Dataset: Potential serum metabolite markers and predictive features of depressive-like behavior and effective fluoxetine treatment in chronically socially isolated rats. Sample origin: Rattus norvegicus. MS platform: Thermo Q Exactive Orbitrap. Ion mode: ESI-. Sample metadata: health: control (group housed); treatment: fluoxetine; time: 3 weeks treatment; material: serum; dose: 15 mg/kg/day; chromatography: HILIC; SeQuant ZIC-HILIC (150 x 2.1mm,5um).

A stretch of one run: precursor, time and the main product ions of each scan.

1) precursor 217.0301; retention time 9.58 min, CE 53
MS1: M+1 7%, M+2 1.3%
50.233:21 52.589:22 92.937:28 108.569:28 151.628:26 164.635:27 217.031:100

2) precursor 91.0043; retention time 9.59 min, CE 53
55.012:100 57.432:84 64.609:78 67.300:83 69.726:88 88.650:94

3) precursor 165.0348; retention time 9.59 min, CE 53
79.958:98 80.966:12 106.982:14 124.009:6 165.035:100

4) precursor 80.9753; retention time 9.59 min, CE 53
64.248:85 66.933:100 67.679:69 77.244:78

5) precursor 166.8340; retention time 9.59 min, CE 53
81.954:46 89.963:10 163.004:11 166.834:100

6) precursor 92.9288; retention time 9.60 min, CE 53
65.015:15 92.929:100

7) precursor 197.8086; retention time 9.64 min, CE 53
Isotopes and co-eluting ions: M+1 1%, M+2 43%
160.843:39 162.840:100 197.809:53

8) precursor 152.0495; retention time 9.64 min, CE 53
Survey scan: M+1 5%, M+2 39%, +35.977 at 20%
53.907:86 55.476:86 60.214:94 71.007:100 88.357:92

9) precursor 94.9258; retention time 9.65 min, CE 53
52.647:14 52.807:16 56.867:14 94.926:100

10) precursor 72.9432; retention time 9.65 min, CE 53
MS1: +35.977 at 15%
56.305:77 60.601:80 67.154:100 69.795:73

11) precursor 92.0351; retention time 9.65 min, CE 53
63.518:10 76.367:12 78.777:11 79.085:13 92.035:100

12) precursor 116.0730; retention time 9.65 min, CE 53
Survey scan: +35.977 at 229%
50.077:4 51.972:5 79.913:4 116.073:100

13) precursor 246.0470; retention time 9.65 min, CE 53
51.291:60 53.475:53 55.796:53 56.755:61 59.014:100 59.340:66 60.169:54 61.651:53 69.665:57 97.252:65

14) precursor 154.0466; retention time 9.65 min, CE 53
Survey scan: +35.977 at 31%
52.475:85 54.625:75 55.431:71 57.342:72 65.431:85 74.160:78 77.869:94 90.580:84 92.657:86 95.750:99 142.019:100 149.956:92

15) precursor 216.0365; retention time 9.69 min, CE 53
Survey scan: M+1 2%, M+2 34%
90.889:42 91.974:54 187.010:50 216.037:100

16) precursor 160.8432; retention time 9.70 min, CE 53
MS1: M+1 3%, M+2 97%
160.843:100

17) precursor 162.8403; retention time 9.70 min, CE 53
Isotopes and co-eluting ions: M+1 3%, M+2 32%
162.840:100 162.869:1

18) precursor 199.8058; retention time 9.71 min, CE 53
53.073:8 72.943:11 76.036:10 104.884:8 162.840:100 164.104:9 164.837:75 199.806:69

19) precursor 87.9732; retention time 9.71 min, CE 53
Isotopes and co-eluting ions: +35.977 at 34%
50.100:74 52.181:79 80.891:100

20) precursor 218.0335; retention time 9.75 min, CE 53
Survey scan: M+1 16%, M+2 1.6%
52.148:53 56.351:67 72.633:77 119.747:70 120.749:77 125.573:86 126.980:100 135.781:78 212.173:91

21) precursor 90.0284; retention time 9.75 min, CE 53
67.481:5 90.028:100

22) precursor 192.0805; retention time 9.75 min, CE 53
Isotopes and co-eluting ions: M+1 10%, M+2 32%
50.284:74 50.666:80 53.264:78 55.095:71 70.886:93 103.530:87 118.315:92 162.357:100 175.285:97

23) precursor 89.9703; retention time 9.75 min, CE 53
83.873:89 84.971:98 85.052:100

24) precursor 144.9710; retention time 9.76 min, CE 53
72.943:100 74.940:50 91.975:55 108.964:48

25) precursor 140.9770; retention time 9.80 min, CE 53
54.175:10 70.946:100 85.356:14

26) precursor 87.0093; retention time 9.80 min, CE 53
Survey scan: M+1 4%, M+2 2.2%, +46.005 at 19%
87.009:100

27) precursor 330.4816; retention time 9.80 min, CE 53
59.928:48 70.060:48 70.946:100 78.992:53 91.975:76 112.899:55 185.035:55 282.153:64

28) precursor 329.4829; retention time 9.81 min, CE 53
57.985:42 70.946:89 72.943:100 78.902:45 91.976:45 108.951:48 122.033:57 255.931:58

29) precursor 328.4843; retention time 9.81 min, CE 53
50.070:36 70.946:100 91.973:80 182.184:47

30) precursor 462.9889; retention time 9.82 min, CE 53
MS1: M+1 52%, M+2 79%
70.946:88 72.943:100 76.045:41 76.085:40 306.209:55 378.262:51 441.334:55

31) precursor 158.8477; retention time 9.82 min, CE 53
75.198:14 75.836:15 82.691:14 89.024:15 106.299:16 156.060:17 158.848:100

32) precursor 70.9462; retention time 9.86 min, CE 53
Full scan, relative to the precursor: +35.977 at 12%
51.216:36 52.095:36 53.897:37 64.710:46 70.946:100

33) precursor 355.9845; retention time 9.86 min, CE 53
59.188:67 60.104:64 69.698:75 72.698:65 80.332:71 91.973:100 109.163:76 119.630:71 140.301:85 143.311:86 203.785:79 230.567:81

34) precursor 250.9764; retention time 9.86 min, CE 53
54.926:64 67.662:90 72.943:100 83.157:82 102.671:77 123.228:95 125.747:86 129.653:91

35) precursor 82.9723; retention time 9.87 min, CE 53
53.539:70 57.389:74 63.358:73 75.023:83 75.766:100

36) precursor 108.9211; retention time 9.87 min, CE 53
55.254:79 56.285:72 59.485:76 82.399:90 94.060:100 97.142:77

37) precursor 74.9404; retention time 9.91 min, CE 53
70.977:100

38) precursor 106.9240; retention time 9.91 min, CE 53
51.132:88 53.248:100

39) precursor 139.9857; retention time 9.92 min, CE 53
76.023:7 95.935:100 139.986:55

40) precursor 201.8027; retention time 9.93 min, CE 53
164.837:100 166.834:43 171.125:13 201.803:52

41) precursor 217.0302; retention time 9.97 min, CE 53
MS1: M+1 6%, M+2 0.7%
54.632:50 69.272:54 116.073:74 121.934:64 122.338:61 217.031:100

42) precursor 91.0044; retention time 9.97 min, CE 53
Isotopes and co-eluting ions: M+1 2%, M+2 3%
50.839:100

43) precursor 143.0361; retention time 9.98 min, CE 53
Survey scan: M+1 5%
52.040:57 59.010:68 59.013:70 71.014:72 77.918:64 85.030:86 87.009:100 99.927:64

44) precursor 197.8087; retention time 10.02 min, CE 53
56.165:42 63.897:50 91.974:100 117.297:61 132.273:49 133.324:49 186.583:66 190.722:56

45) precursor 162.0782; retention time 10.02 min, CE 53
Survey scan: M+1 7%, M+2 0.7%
50.195:46 51.521:37 55.991:39 66.814:59 91.976:100

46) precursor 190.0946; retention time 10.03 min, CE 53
75.013:21 79.962:2 99.056:19 127.078:49 172.071:58 190.095:100

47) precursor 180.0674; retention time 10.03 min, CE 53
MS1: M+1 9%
72.009:34 73.013:6 91.973:5 93.036:18 94.039:23 119.052:15 120.055:91 163.041:5 164.045:100

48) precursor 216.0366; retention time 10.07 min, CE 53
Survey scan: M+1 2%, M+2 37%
70.686:79 87.495:81 91.972:73 98.451:88 130.324:100

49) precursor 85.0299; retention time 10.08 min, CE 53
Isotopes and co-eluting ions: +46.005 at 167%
55.019:100 57.034:58 85.030:72

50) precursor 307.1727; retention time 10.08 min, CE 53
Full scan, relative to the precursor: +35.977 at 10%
66.968:77 91.972:88 133.054:72 155.113:97 158.168:77 162.073:89 172.071:100 190.095:97

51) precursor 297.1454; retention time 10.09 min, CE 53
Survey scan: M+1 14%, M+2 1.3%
53.102:66 56.589:52 70.198:54 70.757:57 91.974:100 181.071:75 204.458:68 290.252:61

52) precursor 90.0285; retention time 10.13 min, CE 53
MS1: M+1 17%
59.014:7 60.017:14 72.017:8 90.028:100

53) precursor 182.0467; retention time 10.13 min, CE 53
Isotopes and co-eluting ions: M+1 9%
54.204:77 55.307:82 55.397:76 61.238:96 62.220:83 69.647:84 75.045:88 97.000:90 103.002:100 115.815:97

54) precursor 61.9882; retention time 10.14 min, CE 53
61.988:100

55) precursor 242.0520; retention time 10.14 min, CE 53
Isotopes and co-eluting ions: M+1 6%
61.988:100 77.018:19 84.904:17 228.940:24

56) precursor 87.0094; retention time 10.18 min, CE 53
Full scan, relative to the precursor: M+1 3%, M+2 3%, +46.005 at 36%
56.876:6 68.715:7 71.826:9 72.993:13 87.009:100

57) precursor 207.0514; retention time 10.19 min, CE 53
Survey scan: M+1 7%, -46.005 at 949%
58.961:40 59.980:41 62.038:39 87.009:73 91.975:100 102.995:47 177.111:48

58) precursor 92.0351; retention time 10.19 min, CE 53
55.076:7 61.539:8 71.792:7 92.035:100

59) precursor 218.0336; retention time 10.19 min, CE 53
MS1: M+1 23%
50.948:83 51.803:72 52.415:71 78.774:85 99.376:89 103.379:100 129.702:92

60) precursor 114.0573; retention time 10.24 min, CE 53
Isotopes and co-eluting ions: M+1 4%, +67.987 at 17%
50.526:4 51.212:4 53.763:4 54.707:4 56.538:4 67.759:4 70.224:4 75.616:4 78.999:4 86.034:9 114.057:100
